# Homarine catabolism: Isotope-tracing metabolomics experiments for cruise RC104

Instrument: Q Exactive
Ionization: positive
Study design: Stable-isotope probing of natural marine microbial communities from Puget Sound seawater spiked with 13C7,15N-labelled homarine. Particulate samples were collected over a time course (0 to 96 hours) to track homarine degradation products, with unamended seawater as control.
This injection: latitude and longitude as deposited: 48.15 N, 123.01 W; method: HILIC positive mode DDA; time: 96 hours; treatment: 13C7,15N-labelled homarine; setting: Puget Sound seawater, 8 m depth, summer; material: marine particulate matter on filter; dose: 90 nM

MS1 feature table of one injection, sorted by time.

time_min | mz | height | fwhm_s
5.07 | 136.1450 | 4.2e4 | 18
5.07 | 135.9778 | 2.4e4 | 20
5.07 | 135.0538 | 2.0e4 | 23
5.07 | 237.1958 | 9.9e3 | 24
5.07 | 94.5471 | 9.1e3 | 47
5.07 | 131.0425 | 8.9e3 | 12
5.07 | 316.2840 | 8.7e3 | 24
5.09 | 473.3956 | 2.8e4 | 27
5.09 | 129.1022 | 1.4e4 | 48
5.09 | 170.0479 | 1.4e4 | 30
5.09 | 158.1538 | 1.1e4 | 63
5.09 | 236.0728 | 1.0e4 | 52
5.09 | 216.0957 | 9.4e3 | 41
5.09 | 197.1282 | 8.8e3 | 153
5.09 | 67.0297 | 8.5e3 | 41
5.09 | 708.5104 | 8.4e3 | 21
5.09 | 255.0971 | 8.2e3 | 34
5.11 | 135.6519 | 6.6e4 | 25
5.11 | 136.4731 | 6.3e4 | 27
5.11 | 135.9788 | 2.1e4 | 11
5.11 | 429.2601 | 1.8e4 | 23
5.11 | 215.0886 | 1.5e4 | 12
5.11 | 175.1075 | 1.5e4 | 59
5.11 | 172.8833 | 1.5e4 | 55
5.11 | 289.1071 | 1.3e4 | 28
5.11 | 409.2253 | 1.3e4 | 54
5.11 | 162.0659 | 1.2e4 | 27
5.11 | 136.0892 | 1.1e4 | 17
5.11 | 213.0944 | 1.0e4 | 14
5.11 | 136.0822 | 9.7e3 | 35
5.11 | 68.0501 | 9.7e3 | 13
5.11 | 82.8654 | 9.1e3 | 38
5.11 | 475.2963 | 8.2e3 | 45
5.14 | 380.1908 | 6.7e4 | 40
5.14 | 136.4724 | 4.1e4 | 14
5.14 | 109.0511 | 4.0e4 | 31
5.14 | 374.1928 | 3.7e4 | 28
5.14 | 94.0403 | 2.6e4 | 24
5.14 | 136.0853 | 2.3e4 | 20
5.14 | 136.0399 | 2.0e4 | 30
5.14 | 145.9853 | 1.9e4 | 31
5.14 | 136.0805 | 1.9e4 | 18
5.14 | 166.0496 | 1.2e4 | 34
5.14 | 171.0763 | 1.2e4 | 20
5.14 | 136.0210 | 1.2e4 | 20
5.14 | 174.1851 | 1.0e4 | 54
5.16 | 177.0881 | 7.3e4 | 23
5.16 | 158.0435 | 5.0e4 | 25
5.16 | 140.0624 | 3.9e4 | 25
5.16 | 271.1157 | 2.6e4 | 18
5.16 | 385.1461 | 2.5e4 | 25
5.16 | 73.0766 | 1.6e4 | 60
5.16 | 60.0579 | 1.5e4 | 7
5.16 | 258.1080 | 1.4e4 | 33
5.18 | 240.1419 | 2.8e4 | 147
5.18 | 123.9407 | 2.3e4 | 71
5.18 | 148.0965 | 2.2e4 | 18
5.18 | 290.2684 | 1.9e4 | 126
5.18 | 141.0592 | 1.4e4 | 27
5.18 | 208.9181 | 1.3e4 | 24
5.18 | 93.0218 | 1.3e4 | 59
5.18 | 242.1576 | 1.0e4 | 75
5.18 | 258.1332 | 9.2e3 | 37
5.20 | 300.9973 | 1.4e4 | 46
5.20 | 303.1444 | 1.1e4 | 17
5.20 | 198.1124 | 1.1e4 | 10
5.20 | 348.1524 | 9.8e3 | 11
5.20 | 171.1853 | 9.5e3 | 15
5.20 | 259.1686 | 9.5e3 | 34
5.20 | 245.0950 | 8.7e3 | 14
5.20 | 362.8988 | 8.5e3 | 13
5.23 | 136.0435 | 1.7e4 | 16
5.23 | 288.2891 | 1.3e4 | 83
5.23 | 120.0323 | 1.1e4 | 24
5.23 | 178.0914 | 1.1e4 | 13
5.23 | 141.0718 | 1.0e4 | 21
5.23 | 131.1625 | 1.0e4 | 21
5.23 | 248.1486 | 9.9e3 | 13
5.23 | 96.0641 | 8.8e3 | 69
5.23 | 82.0656 | 8.0e3 | 10
5.25 | 136.0323 | 4.6e4 | 17
5.25 | 259.1648 | 3.5e4 | 47
5.25 | 112.0507 | 2.5e4 | 44
5.25 | 140.0686 | 1.8e4 | 23
5.25 | 333.1333 | 1.4e4 | 25
5.25 | 86.0969 | 1.3e4 | 25
5.25 | 329.1382 | 1.2e4 | 21
5.25 | 493.3263 | 1.1e4 | 36
5.25 | 392.2868 | 1.0e4 | 151
5.25 | 474.3988 | 9.6e3 | 17
5.27 | 347.1489 | 4.6e4 | 28
5.27 | 198.0792 | 4.2e4 | 22
5.27 | 277.9215 | 1.6e4 | 57
5.27 | 225.0290 | 1.4e4 | 25
5.27 | 179.0636 | 1.0e4 | 27
5.27 | 211.1691 | 9.5e3 | 10
5.27 | 215.0880 | 8.9e3 | 24
5.30 | 115.0503 | 1.5e4 | 10
5.30 | 141.1384 | 8.5e3 | 10
5.30 | 181.1697 | 8.4e3 | 11
5.30 | 161.0648 | 8.3e3 | 14
5.30 | 126.0913 | 8.1e3 | 17
5.30 | 136.2098 | 7.9e3 | 21
5.32 | 136.0911 | 4.1e4 | 16
5.32 | 194.1173 | 3.5e4 | 9
5.32 | 226.1798 | 1.5e4 | 53
5.32 | 190.1014 | 1.5e4 | 20
5.32 | 400.2435 | 1.3e4 | 39
5.32 | 60.0580 | 1.3e4 | 11
5.32 | 149.0708 | 1.1e4 | 19
5.32 | 610.3504 | 9.9e3 | 31
5.32 | 475.2964 | 9.3e3 | 21
5.32 | 261.1633 | 8.6e3 | 23
5.32 | 147.1125 | 8.0e3 | 23
5.32 | 213.0937 | 7.7e3 | 20
5.34 | 104.1072 | 2.6e4 | 21
5.34 | 209.0517 | 2.6e4 | 61
5.34 | 143.1541 | 1.0e4 | 27
5.34 | 83.2570 | 8.7e3 | 7
5.34 | 202.1798 | 8.4e3 | 22
5.34 | 112.0758 | 8.1e3 | 13
5.34 | 390.2114 | 7.7e3 | 10
5.37 | 177.0544 | 1.4e4 | 170
5.37 | 150.1123 | 9.7e3 | 24
5.37 | 109.0843 | 8.6e3 | 99
5.39 | 116.1071 | 2.0e4 | 26
5.39 | 123.0935 | 8.2e3 | 17
5.44 | 227.1329 | 1.0e4 | 23
5.47 | 129.0659 | 2.4e4 | 35
5.47 | 100.0396 | 2.1e4 | 47
5.47 | 367.3310 | 9.4e3 | 8
5.49 | 131.0426 | 1.4e4 | 38
5.49 | 268.1540 | 8.2e3 | 9
5.49 | 127.0502 | 8.0e3 | 16
5.51 | 136.4733 | 2.2e4 | 13
5.51 | 136.0913 | 1.7e4 | 13
5.51 | 197.1282 | 1.3e4 | 29
5.51 | 278.2110 | 1.0e4 | 138
5.51 | 111.0393 | 7.9e3 | 29
5.54 | 228.2319 | 1.5e4 | 64
5.54 | 108.0684 | 9.8e3 | 20
5.54 | 115.0633 | 9.3e3 | 21
5.54 | 204.1228 | 8.1e3 | 11
5.54 | 158.1537 | 7.8e3 | 20
5.56 | 170.1537 | 9.8e3 | 16
5.56 | 184.0425 | 8.4e3 | 7
5.56 | 223.1073 | 8.3e3 | 14
5.58 | 143.0813 | 2.9e4 | 33
5.58 | 273.2531 | 1.8e4 | 16
5.58 | 136.0346 | 1.4e4 | 44
5.58 | 198.1122 | 1.1e4 | 10
5.58 | 203.0911 | 1.1e4 | 32
5.58 | 217.0885 | 9.9e3 | 13
5.61 | 192.9442 | 2.8e4 | 65
5.61 | 135.1015 | 1.2e4 | 26
5.61 | 313.1428 | 1.1e4 | 50
5.61 | 520.3542 | 1.1e4 | 29
5.61 | 187.1262 | 8.9e3 | 35
5.61 | 109.0762 | 8.2e3 | 13
5.63 | 104.0372 | 1.3e4 | 26
5.63 | 272.2942 | 7.8e3 | 14
5.66 | 294.2058 | 1.0e4 | 20
5.66 | 148.0391 | 9.9e3 | 13
5.68 | 371.3262 | 1.4e4 | 13
5.68 | 140.1068 | 9.5e3 | 19
5.68 | 304.2841 | 8.9e3 | 14
5.70 | 84.0578 | 4.7e4 | 15
5.70 | 118.1227 | 1.7e4 | 15
5.70 | 348.2010 | 1.1e4 | 46
5.70 | 227.1538 | 1.0e4 | 16
5.70 | 126.0775 | 8.3e3 | 27
5.73 | 319.0541 | 2.2e4 | 66
5.73 | 242.1131 | 1.6e4 | 26
5.73 | 208.0939 | 1.3e4 | 9
5.73 | 420.3309 | 1.3e4 | 56
5.73 | 187.1439 | 8.3e3 | 35
5.73 | 157.1701 | 8.3e3 | 23
5.75 | 117.0659 | 3.4e4 | 33
5.75 | 83.0657 | 2.9e4 | 19
5.75 | 355.3675 | 1.7e4 | 26
5.75 | 313.1752 | 1.6e4 | 124
5.75 | 680.4791 | 1.3e4 | 19
5.75 | 140.0816 | 9.5e3 | 15
5.75 | 216.0662 | 8.9e3 | 29
5.76 | 126.0662 | 4.9e4 | 38
5.76 | 336.3254 | 2.1e4 | 44
5.76 | 179.1621 | 2.1e4 | 185
5.76 | 315.3001 | 1.8e4 | 118
5.76 | 404.0315 | 1.6e4 | 26
5.76 | 384.4022 | 1.2e4 | 128
5.76 | 140.0105 | 1.2e4 | 20
5.76 | 213.0942 | 1.0e4 | 26
5.78 | 166.0721 | 3.2e4 | 41
5.78 | 94.5471 | 1.2e4 | 25
5.78 | 117.1024 | 9.5e3 | 28
5.81 | 134.0964 | 2.2e4 | 30
5.81 | 158.1174 | 1.7e4 | 13
5.81 | 112.0395 | 1.7e4 | 11
5.81 | 317.1814 | 1.4e4 | 10
5.81 | 199.1802 | 1.4e4 | 50
